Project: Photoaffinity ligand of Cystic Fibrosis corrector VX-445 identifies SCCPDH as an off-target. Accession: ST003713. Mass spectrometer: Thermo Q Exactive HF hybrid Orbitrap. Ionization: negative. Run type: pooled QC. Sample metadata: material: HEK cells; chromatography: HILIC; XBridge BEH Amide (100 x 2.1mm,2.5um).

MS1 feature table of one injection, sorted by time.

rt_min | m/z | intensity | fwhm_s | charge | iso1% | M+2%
8.09 | 146.965 | 5.1e4 | 9 | - | - | -
8.11 | 131.082 | 1.3e5 | 5 | 1 | 6 | -
8.11 | 383.115 | 5.9e4 | 5 | 1 | 17 | -
8.11 | 174.088 | 1.0e5 | 5 | 1 | 7 | -
8.13 | 203.067 | 3.5e4 | 6 | - | - | -
8.14 | 132.867 | 7.7e4 | 16 | - | - | -
8.14 | 134.864 | 4.1e4 | 17 | - | - | -
8.17 | 238.994 | 5.4e4 | 4 | - | - | -
8.18 | 282.036 | 3.2e4 | 3 | - | - | -
8.18 | 365.002 | 2.9e4 | 3 | - | - | -
8.18 | 386.062 | 7.6e4 | 3 | 1 | 10 | -
8.19 | 343.020 | 1.5e5 | 3 | 1 | 7 | -
8.19 | 78.959 | 1.4e5 | 4 | - | - | -
8.19 | 270.932 | 4.8e4 | 8 | - | - | -
8.20 | 500.073 | 4.7e4 | 3 | - | - | -
8.20 | 138.984 | 1.1e5 | 3 | - | - | -
8.21 | 807.158 | 2.4e4 | 3 | - | - | -
8.21 | 521.133 | 1.9e5 | 4 | 1 | 19 | 5
8.21 | 480.086 | 4.0e4 | 7 | - | - | -
8.21 | 480.095 | 2.5e4 | 8 | - | - | -
8.22 | 128.035 | 1.4e5 | 2 | - | - | -
8.22 | 306.063 | 3.5e4 | 3 | - | - | -
8.23 | 306.090 | 2.9e4 | 2 | - | - | -
8.23 | 202.997 | 4.9e4 | 4 | - | - | -
8.23 | 686.143 | 3.8e4 | 7 | - | - | -
8.23 | 131.045 | 2.6e4 | 10 | - | - | -
8.24 | 179.056 | 1.5e5 | 1 | - | - | -
8.24 | 306.064 | 1.1e5 | 7 | - | - | -
8.25 | 138.984 | 1.6e5 | 2 | - | - | -
8.25 | 920.247 | 4.5e4 | 4 | 1 | 37 | -
8.25 | 334.997 | 2.8e4 | 6 | - | - | -
8.25 | 615.168 | 2.6e4 | 6 | - | - | -
8.26 | 228.996 | 3.0e4 | 6 | - | - | -
8.26 | 231.931 | 2.2e5 | 23 | - | - | -
8.27 | 615.156 | 7.6e4 | 4 | - | - | -
8.27 | 202.997 | 6.8e4 | 11 | - | - | -
8.27 | 220.988 | 4.1e4 | 15 | - | - | -
8.27 | 128.035 | 2.5e5 | 3 | - | - | -
8.27 | 112.985 | 2.0e5 | 2 | - | - | -
8.27 | 78.959 | 1.6e5 | 3 | - | - | -
8.27 | 185.006 | 3.8e4 | 11 | - | - | -
8.27 | 349.013 | 3.6e4 | 12 | - | - | -
8.27 | 232.932 | 2.8e4 | 18 | - | - | -
8.27 | 152.996 | 2.5e4 | 7 | - | - | -
8.28 | 317.007 | 4.1e4 | 12 | - | - | -
8.28 | 254.078 | 3.6e4 | 7 | - | - | -
8.28 | 474.059 | 3.2e4 | 4 | - | - | -
8.28 | 201.001 | 2.8e4 | 6 | - | - | -
8.28 | 278.993 | 2.5e4 | 7 | - | - | -
8.28 | 614.165 | 2.3e5 | 5 | - | - | -
8.28 | 307.075 | 1.7e5 | 6 | - | - | -
8.28 | 635.143 | 1.4e5 | 7 | - | - | -
8.28 | 170.990 | 8.6e4 | 15 | - | - | -
8.28 | 288.066 | 5.9e4 | 6 | - | - | -
8.28 | 272.089 | 2.4e5 | 7 | - | - | -
8.28 | 406.002 | 1.0e5 | 6 | - | - | -
8.28 | 76.521 | 6.5e4 | 7 | - | - | -
8.28 | 354.994 | 2.5e4 | 4 | - | - | -
8.28 | 328.990 | 2.4e4 | 4 | - | - | -
8.29 | 191.019 | 1.6e5 | 12 | - | - | -
8.29 | 76.521 | 1.3e5 | 7 | - | - | -
8.29 | 187.941 | 6.2e4 | 18 | - | - | -
8.29 | 447.004 | 5.9e4 | 4 | - | - | -
8.29 | 476.075 | 5.4e4 | 5 | - | - | -
8.29 | 211.006 | 3.4e4 | 7 | - | - | -
8.29 | 120.993 | 3.1e4 | 9 | - | - | -
8.29 | 161.045 | 2.6e5 | 2 | - | - | -
8.29 | 180.059 | 2.1e5 | 2 | - | - | -
8.29 | 235.003 | 5.0e4 | 12 | - | - | -
8.29 | 636.147 | 3.2e4 | 6 | - | - | -
8.29 | 299.016 | 3.2e4 | 12 | - | - | -
8.29 | 223.000 | 2.7e4 | 5 | - | - | -
8.30 | 404.053 | 1.0e5 | 5 | - | - | -
8.30 | 267.010 | 4.2e4 | 12 | - | - | -
8.30 | 666.073 | 4.0e4 | 3 | 1 | 65 | -
8.30 | 96.969 | 2.3e5 | 2 | - | - | -
8.30 | 168.981 | 4.9e4 | 7 | - | - | -
8.30 | 273.092 | 3.6e4 | 1 | - | - | -
8.30 | 128.996 | 3.2e4 | 5 | - | - | -
8.30 | 344.032 | 2.9e4 | 5 | - | - | -
8.30 | 431.016 | 2.8e4 | 11 | - | - | -
8.30 | 469.029 | 2.6e4 | 8 | - | - | -
8.30 | 331.022 | 2.5e4 | 11 | - | - | -
8.31 | 215.032 | 2.5e5 | 2 | - | - | -
8.31 | 278.981 | 7.7e4 | 3 | - | - | -
8.31 | 125.024 | 6.2e4 | 4 | - | - | -
8.31 | 700.158 | 6.2e4 | 3 | - | - | -
8.31 | 228.996 | 3.6e4 | 4 | - | - | -
8.31 | 241.010 | 3.0e4 | 2 | - | - | -
8.31 | 308.998 | 3.0e4 | 3 | - | - | -
8.31 | 111.008 | 2.5e4 | 2 | - | - | -
8.31 | 138.984 | 2.5e5 | 10 | - | - | -
8.31 | 351.070 | 1.3e5 | 4 | - | - | -
8.31 | 118.050 | 6.7e4 | 10 | - | - | -
8.31 | 285.001 | 4.3e4 | 14 | - | - | -
8.31 | 381.019 | 2.8e4 | 13 | - | - | -
8.31 | 101.024 | 2.6e4 | 7 | - | - | -
8.32 | 167.997 | 1.5e5 | 4 | - | - | -
8.32 | 87.009 | 1.1e5 | 6 | - | - | -
8.32 | 94.995 | 5.8e4 | 11 | - | - | -
8.32 | 359.996 | 5.6e4 | 4 | - | - | -
8.32 | 374.114 | 4.8e4 | 4 | - | - | -
8.32 | 261.003 | 3.8e4 | 8 | - | - | -
8.32 | 141.019 | 3.5e4 | 6 | - | - | -
8.32 | 399.010 | 3.2e4 | 12 | - | - | -
8.32 | 343.006 | 2.5e4 | 9 | - | - | -
8.32 | 302.052 | 1.5e5 | 6 | - | - | -
8.32 | 153.000 | 7.9e4 | 7 | - | - | -
8.32 | 572.258 | 7.8e4 | 4 | 1 | 31 | -
8.32 | 291.049 | 4.6e4 | 3 | - | - | -
8.32 | 329.062 | 4.6e4 | 5 | - | - | -
8.32 | 367.003 | 3.7e4 | 15 | - | - | -
8.32 | 188.981 | 3.2e4 | 18 | - | - | -
8.32 | 217.013 | 3.2e4 | 7 | - | - | -
8.32 | 330.054 | 3.0e4 | 3 | - | - | -
8.32 | 173.010 | 3.0e4 | 3 | - | - | -
8.32 | 311.000 | 3.0e4 | 8 | - | - | -
8.32 | 275.054 | 2.8e4 | 3 | - | - | -
8.32 | 88.988 | 2.6e4 | 5 | - | - | -
8.32 | 418.183 | 1.8e5 | 4 | - | - | -
8.32 | 348.060 | 8.6e4 | 4 | - | - | -
8.32 | 249.055 | 8.0e4 | 4 | - | - | -
8.32 | 102.056 | 6.7e4 | 6 | - | - | -
8.32 | 367.105 | 6.2e4 | 5 | - | - | -
8.32 | 675.123 | 6.0e4 | 4 | - | - | -
8.32 | 166.974 | 5.1e4 | 5 | - | - | -
8.32 | 117.928 | 4.2e4 | 7 | - | - | -
8.32 | 216.036 | 2.9e4 | 6 | - | - | -
8.32 | 396.046 | 2.8e4 | 3 | - | - | -
8.33 | 175.072 | 8.3e4 | 5 | - | - | -
8.33 | 321.066 | 6.6e4 | 6 | - | - | -
8.33 | 273.979 | 4.6e4 | 5 | - | - | -
8.33 | 697.105 | 4.6e4 | 3 | 1 | 40 | -
8.33 | 247.093 | 3.9e4 | 4 | - | - | -
8.33 | 99.009 | 3.8e4 | 4 | - | - | -
8.33 | 652.212 | 3.7e4 | 3 | - | - | -
8.33 | 483.009 | 2.4e4 | 5 | - | - | -
8.33 | 252.994 | 4.7e4 | 12 | - | - | -
8.33 | 536.096 | 3.0e4 | 4 | - | - | -
8.33 | 390.870 | 2.9e4 | 8 | - | - | -
8.33 | 433.012 | 2.5e4 | 5 | - | - | -
8.34 | 217.029 | 1.3e5 | 6 | - | - | -
8.34 | 463.022 | 2.5e4 | 6 | - | - | -
8.34 | 78.959 | 2.5e5 | 2 | - | - | -
8.34 | 277.033 | 1.1e5 | 4 | - | - | -
8.34 | 168.990 | 8.4e4 | 5 | - | - | -
8.34 | 518.070 | 6.8e4 | 5 | - | - | -
8.34 | 185.056 | 6.7e4 | 4 | - | - | -
8.34 | 181.060 | 5.3e4 | 4 | - | - | -
8.34 | 110.984 | 4.9e4 | 4 | - | - | -
8.34 | 86.516 | 4.3e4 | 4 | - | - | -
8.34 | 145.061 | 3.9e4 | 5 | - | - | -
8.34 | 158.978 | 2.8e4 | 14 | - | - | -
8.35 | 347.053 | 1.2e5 | 4 | - | - | -
8.35 | 135.029 | 9.4e4 | 15 | - | - | -
8.35 | 114.055 | 8.9e4 | 4 | - | - | -
8.35 | 445.981 | 7.1e4 | 5 | - | - | -
8.35 | 193.035 | 5.9e4 | 6 | - | - | -
8.35 | 419.187 | 4.3e4 | 3 | - | - | -
8.35 | 277.973 | 2.7e4 | 4 | - | - | -
8.35 | 179.051 | 2.4e4 | 4 | - | - | -
8.35 | 414.043 | 2.0e5 | 5 | 1 | 14 | -
8.35 | 293.082 | 1.7e5 | 4 | 1 | 10 | -
8.35 | 229.083 | 1.1e5 | 4 | 1 | 11 | -
8.35 | 115.003 | 6.5e4 | 16 | - | - | -
8.35 | 424.032 | 3.6e4 | 3 | - | - | -
8.35 | 715.102 | 7.7e4 | 4 | 1 | 30 | -
8.35 | 308.099 | 6.8e4 | 5 | - | - | -
8.35 | 466.015 | 3.4e4 | 4 | - | - | -
8.35 | 688.173 | 2.7e4 | 4 | - | - | -
8.35 | 576.076 | 2.4e4 | 3 | - | - | -
8.36 | 275.089 | 2.5e5 | 4 | 1 | 13 | -
8.36 | 195.051 | 5.9e4 | 13 | - | - | -
8.36 | 409.067 | 3.8e4 | 4 | - | - | -
8.36 | 482.031 | 3.6e4 | 6 | - | - | -
8.36 | 201.135 | 3.4e4 | 6 | - | - | -
8.36 | 550.131 | 3.1e4 | 4 | - | - | -
8.36 | 693.120 | 1.5e5 | 4 | 1 | 27 | 7
8.36 | 444.033 | 6.8e4 | 5 | - | - | -
8.36 | 242.052 | 5.7e4 | 7 | - | - | -
8.36 | 190.928 | 5.1e4 | 12 | - | - | -
8.36 | 216.099 | 4.2e4 | 4 | - | - | -
8.37 | 233.078 | 1.3e5 | 3 | 1 | 11 | -
8.37 | 246.109 | 2.4e4 | 3 | - | - | -
8.38 | 225.018 | 5.2e4 | 3 | - | - | -
8.39 | 116.928 | 1.9e5 | 6 | - | - | -
8.39 | 670.093 | 6.7e4 | 5 | 1 | 28 | -
8.40 | 529.122 | 3.0e4 | 8 | - | - | -
8.40 | 422.954 | 2.5e4 | 6 | - | - | -
8.40 | 387.115 | 3.7e4 | 9 | - | - | -
8.41 | 168.042 | 1.7e5 | 2 | - | - | -
8.43 | 391.016 | 4.0e4 | 6 | - | - | -
8.43 | 647.066 | 3.6e4 | 4 | - | - | -
8.44 | 88.040 | 9.7e4 | 6 | - | - | -
8.45 | 236.023 | 1.2e5 | 7 | 1 | 8 | 5
8.45 | 106.041 | 4.5e4 | 4 | - | - | -
8.45 | 133.033 | 3.4e4 | 9 | - | - | -
8.46 | 506.095 | 2.8e4 | 6 | 1 | 23 | -
8.47 | 88.040 | 9.0e4 | 3 | - | - | -
8.47 | 229.067 | 3.4e4 | 10 | - | - | -
8.47 | 189.051 | 8.9e4 | 1 | - | - | -
8.47 | 122.984 | 2.8e4 | 9 | - | - | -
8.49 | 91.030 | 2.8e4 | 17 | - | - | -
8.52 | 211.006 | 2.5e4 | 5 | - | - | -
8.53 | 421.006 | 1.4e5 | 3 | 1 | 9 | -
8.53 | 595.949 | 3.0e4 | 3 | - | - | -
8.53 | 378.013 | 4.7e4 | 11 | - | - | -
8.53 | 497.972 | 2.4e4 | 3 | - | - | -
8.54 | 132.867 | 7.8e4 | 18 | - | - | -
8.54 | 134.864 | 4.9e4 | 12 | - | - | -
8.55 | 158.925 | 1.3e5 | 2 | - | - | -
8.56 | 133.013 | 1.9e5 | 4 | - | - | -
8.56 | 693.927 | 3.2e4 | 11 | - | - | -
8.56 | 791.904 | 3.2e4 | 8 | - | - | -
8.57 | 475.990 | 1.1e5 | 9 | - | - | -
8.57 | 280.036 | 1.0e5 | 9 | 1 | 8 | -
8.57 | 573.967 | 9.4e4 | 9 | 1 | 5 | -
8.57 | 671.945 | 5.9e4 | 6 | - | - | -
8.57 | 112.985 | 1.7e5 | 1 | - | - | -
8.57 | 158.925 | 1.9e5 | 1 | - | - | -
8.57 | 444.033 | 5.7e4 | 8 | - | - | -
8.59 | 542.797 | 2.7e4 | 10 | - | - | -
8.59 | 776.366 | 2.6e4 | 4 | - | - | -
8.59 | 158.925 | 2.3e5 | 3 | - | - | -
8.59 | 168.042 | 2.2e5 | 2 | - | - | -
8.59 | 98.974 | 7.5e4 | 7 | - | - | -
8.60 | 196.894 | 2.2e5 | 6 | - | - | -
8.60 | 608.837 | 6.3e4 | 9 | - | - | -
8.60 | 294.928 | 3.8e4 | 7 | - | - | -
8.60 | 769.922 | 3.5e4 | 6 | - | - | -
8.60 | 512.823 | 3.3e4 | 6 | - | - | -
8.60 | 80.963 | 3.5e4 | 7 | - | - | -
8.60 | 178.940 | 2.4e4 | 6 | - | - | -
8.60 | 488.877 | 1.7e5 | 6 | - | - | -
8.61 | 510.859 | 1.3e5 | 10 | - | - | -
8.61 | 586.855 | 6.0e4 | 6 | - | - | -
8.61 | 178.884 | 6.6e4 | 11 | - | - | -
8.61 | 706.815 | 4.1e4 | 7 | - | - | -
8.62 | 261.073 | 2.3e5 | 7 | - | - | -
8.62 | 112.985 | 1.6e5 | 2 | - | - | -
8.62 | 196.950 | 4.6e4 | 7 | - | - | -
8.62 | 804.792 | 3.8e4 | 3 | - | - | -
8.62 | 197.894 | 3.0e4 | 10 | - | - | -
8.63 | 259.022 | 6.7e4 | 6 | - | - | -
8.63 | 356.999 | 3.8e4 | 7 | - | - | -
8.64 | 133.013 | 1.9e5 | 2 | - | - | -
8.64 | 728.797 | 2.4e4 | 11 | - | - | -
8.66 | 196.894 | 1.9e5 | 3 | - | - | -
8.66 | 133.013 | 1.8e5 | 1 | - | - | -
8.66 | 314.906 | 1.8e5 | 16 | - | - | -
8.67 | 347.040 | 2.3e5 | 6 | 1 | 12 | -
8.67 | 630.819 | 3.9e4 | 13 | - | - | -
8.67 | 168.042 | 1.3e5 | 7 | - | - | -
8.67 | 445.017 | 9.2e4 | 6 | - | - | -
8.67 | 444.820 | 3.6e4 | 13 | - | - | -
8.67 | 266.968 | 2.7e4 | 11 | - | - | -
8.68 | 198.917 | 3.2e4 | 19 | - | - | -
8.68 | 542.994 | 2.7e4 | 6 | - | - | -
8.68 | 112.985 | 1.9e5 | 6 | - | - | -
8.68 | 532.841 | 5.4e4 | 16 | - | - | -
8.69 | 216.928 | 1.1e5 | 36 | - | - | -
8.69 | 196.894 | 1.6e5 | 2 | - | - | -
8.72 | 411.021 | 1.0e5 | 6 | 1 | 10 | -
8.72 | 152.002 | 3.7e4 | 6 | - | - | -
8.72 | 313.044 | 1.9e5 | 6 | - | - | -
8.73 | 434.864 | 3.9e4 | 12 | - | - | -
8.74 | 275.089 | 5.6e4 | 5 | 1 | 13 | -
8.77 | 133.013 | 2.4e5 | 7 | - | - | -
8.78 | 326.989 | 8.6e4 | 6 | 1 | 8 | -
8.78 | 211.001 | 4.3e4 | 8 | - | - | -
8.79 | 229.012 | 2.5e5 | 6 | 1 | 6 | -
8.80 | 133.013 | 2.6e5 | 11 | - | - | -
8.80 | 116.928 | 1.0e5 | 15 | - | - | -
8.80 | 219.062 | 5.4e4 | 5 | - | - | -
8.82 | 318.077 | 2.8e4 | 5 | - | - | -
8.84 | 289.982 | 5.7e4 | 6 | - | - | -
8.84 | 112.985 | 2.1e5 | 9 | - | - | -
8.84 | 343.915 | 4.6e4 | 6 | - | - | -
8.85 | 441.892 | 2.9e4 | 6 | - | - | -
8.87 | 246.073 | 7.2e4 | 5 | 1 | 10 | -
8.88 | 132.867 | 6.2e4 | 21 | - | - | -
8.90 | 112.985 | 2.2e5 | 6 | - | - | -
8.91 | 419.108 | 3.7e4 | 5 | - | - | -
8.92 | 426.013 | 4.5e4 | 6 | 1 | 13 | -
8.92 | 321.130 | 9.1e4 | 6 | 1 | 15 | -
8.92 | 253.050 | 3.2e4 | 5 | - | - | -
8.95 | 187.120 | 2.6e4 | 5 | - | - | -
8.96 | 273.038 | 6.7e4 | 12 | - | - | -
8.96 | 174.040 | 5.2e4 | 12 | - | - | -
8.99 | 187.941 | 3.4e4 | 75 | - | - | -
9.00 | 398.026 | 8.2e4 | 7 | 1 | 15 | -
9.04 | 405.092 | 2.1e5 | 5 | 1 | 11 | 3
9.08 | 274.021 | 2.6e4 | 9 | - | - | -
9.10 | 191.019 | 1.5e5 | 19 | - | - | -
9.11 | 116.928 | 1.2e5 | 6 | - | - | -
9.11 | 112.985 | 2.0e5 | 2 | - | - | -
9.11 | 195.051 | 1.4e5 | 16 | - | - | -
9.11 | 252.039 | 6.5e4 | 8 | - | - | -
9.11 | 93.046 | 3.3e4 | 7 | - | - | -
9.11 | 489.017 | 2.6e4 | 7 | - | - | -
9.12 | 174.955 | 1.3e5 | 76 | - | - | -
9.13 | 131.082 | 1.9e5 | 6 | 1 | 7 | -
9.13 | 210.028 | 7.6e4 | 9 | - | - | -
9.13 | 271.081 | 2.8e4 | 6 | - | - | -
9.14 | 112.985 | 2.1e5 | 6 | - | - | -
9.14 | 467.035 | 3.2e4 | 7 | - | - | -
9.15 | 391.040 | 3.0e4 | 7 | - | - | -
9.16 | 247.057 | 1.7e5 | 6 | 1 | 10 | -
9.17 | 229.046 | 5.9e4 | 6 | 1 | 10 | -
9.17 | 280.104 | 3.1e4 | 5 | - | - | -
9.18 | 450.173 | 6.4e4 | 5 | 1 | 18 | -
9.19 | 231.027 | 5.7e4 | 6 | - | - | -
9.20 | 106.041 | 5.8e4 | 1 | - | - | -
9.23 | 112.985 | 2.1e5 | 5 | - | - | -
9.25 | 420.022 | 5.3e4 | 8 | - | - | -
9.26 | 322.045 | 2.2e5 | 7 | - | - | -
9.26 | 278.993 | 2.4e4 | 7 | - | - | -
9.27 | 241.012 | 1.2e5 | 5 | 1 | 7 | -
9.27 | 460.028 | 6.7e4 | 7 | - | - | -
9.27 | 338.989 | 3.4e4 | 6 | - | - | -
9.30 | 482.010 | 2.4e4 | 6 | - | - | -
9.31 | 422.088 | 1.1e5 | 6 | 1 | 17 | -
9.32 | 356.999 | 9.4e4 | 27 | - | - | -
9.33 | 176.935 | 1.0e5 | 17 | - | - | -
9.34 | 112.985 | 2.1e5 | 2 | - | - | -
9.34 | 121.040 | 2.8e4 | 106 | - | - | -
9.34 | 174.955 | 1.4e5 | 12 | - | - | -
9.34 | 116.928 | 1.4e5 | 13 | - | - | -
9.34 | 115.003 | 4.0e4 | 10 | - | - | -
9.35 | 336.888 | 3.9e4 | 35 | - | - | -
9.35 | 378.981 | 2.8e4 | 24 | - | - | -
9.35 | 164.956 | 5.4e4 | 86 | - | - | -
9.35 | 260.026 | 2.9e4 | 24 | - | - | -
9.35 | 213.085 | 3.7e4 | 5 | - | - | -
9.35 | 135.029 | 3.6e4 | 8 | - | - | -
9.35 | 476.958 | 2.7e4 | 23 | - | - | -
9.36 | 195.051 | 2.3e5 | 7 | 1 | 7 | -
9.37 | 191.019 | 1.7e5 | 16 | - | - | -
9.38 | 171.006 | 1.4e5 | 5 | - | - | -
9.38 | 225.099 | 4.5e4 | 5 | - | - | -
9.38 | 112.985 | 2.2e5 | 2 | - | - | -
9.38 | 370.031 | 2.7e4 | 6 | - | - | -
9.39 | 489.990 | 2.7e4 | 6 | - | - | -
9.40 | 191.019 | 1.7e5 | 2 | - | - | -
9.40 | 392.013 | 3.3e4 | 6 | - | - | -
9.40 | 336.051 | 3.0e4 | 4 | - | - | -
9.40 | 112.985 | 2.1e5 | 4 | - | - | -
9.44 | 116.928 | 9.8e4 | 3 | - | - | -
9.44 | 371.015 | 4.8e4 | 6 | - | - | -
9.44 | 131.082 | 5.2e4 | 7 | - | - | -
9.48 | 334.126 | 3.7e4 | 5 | - | - | -
9.52 | 258.038 | 2.3e5 | 5 | 1 | 7 | -
9.52 | 434.864 | 3.1e4 | 32 | - | - | -
9.59 | 109.040 | 3.7e4 | 107 | - | - | -
9.59 | 549.168 | 3.6e4 | 7 | 1 | 26 | -
9.60 | 176.935 | 9.4e4 | 31 | - | - | -
9.61 | 784.152 | 3.8e4 | 6 | 1 | 29 | -
9.61 | 134.865 | 2.8e4 | 37 | - | - | -
9.63 | 352.997 | 2.4e4 | 5 | - | - | -
9.65 | 289.033 | 1.5e5 | 9 | 1 | 7 | -
9.65 | 348.001 | 1.4e5 | 5 | 1 | 10 | -
9.65 | 387.010 | 3.7e4 | 8 | - | - | -
9.67 | 112.985 | 2.1e5 | 16 | - | - | -
9.67 | 132.867 | 6.9e4 | 32 | - | - | -
9.75 | 343.091 | 5.6e4 | 7 | - | - | -
9.76 | 133.013 | 1.6e5 | 24 | - | - | -
9.76 | 116.928 | 9.6e4 | 25 | - | - | -
9.76 | 394.059 | 2.5e4 | 6 | - | - | -
9.77 | 134.046 | 1.3e5 | 12 | - | - | -
9.78 | 342.088 | 2.5e5 | 7 | - | - | -
9.78 | 112.985 | 2.2e5 | 22 | - | - | -
9.83 | 347.003 | 4.6e4 | 6 | - | - | -
9.83 | 104.025 | 3.8e4 | 123 | - | - | -
9.87 | 373.102 | 4.4e4 | 5 | - | - | -
9.88 | 275.125 | 2.3e5 | 6 | - | - | -
9.88 | 382.551 | 3.0e4 | 10 | 2 | 33 | -
9.89 | 276.128 | 2.9e4 | 6 | - | - | -
9.93 | 261.109 | 9.2e4 | 6 | 1 | 12 | -
9.93 | 192.928 | 4.6e4 | 19 | - | - | -
9.94 | 449.153 | 5.5e4 | 5 | 1 | 14 | -
9.94 | 146.923 | 4.8e4 | 26 | - | - | -
9.94 | 174.956 | 1.9e5 | 36 | - | - | -
9.95 | 858.058 | 2.6e4 | 8 | 1 | 29 | -
9.96 | 174.956 | 1.9e5 | 1 | - | - | -
9.96 | 475.091 | 2.5e4 | 7 | - | - | -
9.96 | 760.081 | 2.1e5 | 6 | - | - | -
9.97 | 377.114 | 2.6e5 | 7 | 1 | 14 | -
9.97 | 730.091 | 5.5e4 | 6 | - | - | -
9.98 | 73.569 | 8.3e4 | 6 | - | - | -
9.98 | 761.084 | 5.6e4 | 6 | 1 | 27 | -
9.98 | 662.605 | 4.1e4 | 4 | - | - | -
9.98 | 993.659 | 3.0e4 | 3 | 1 | 36 | -
9.98 | 711.092 | 4.1e4 | 4 | 2 | 54 | -
9.98 | 782.063 | 3.2e4 | 7 | 1 | 26 | -
9.99 | 541.058 | 5.0e4 | 6 | 1 | 24 | -
9.99 | 112.937 | 1.3e5 | 5 | - | - | -
9.99 | 174.955 | 2.1e5 | 2 | - | - | -
9.99 | 195.051 | 1.5e5 | 27 | - | - | -
9.99 | 147.921 | 2.7e4 | 13 | - | - | -
10.00 | 149.936 | 7.6e4 | 17 | - | - | -
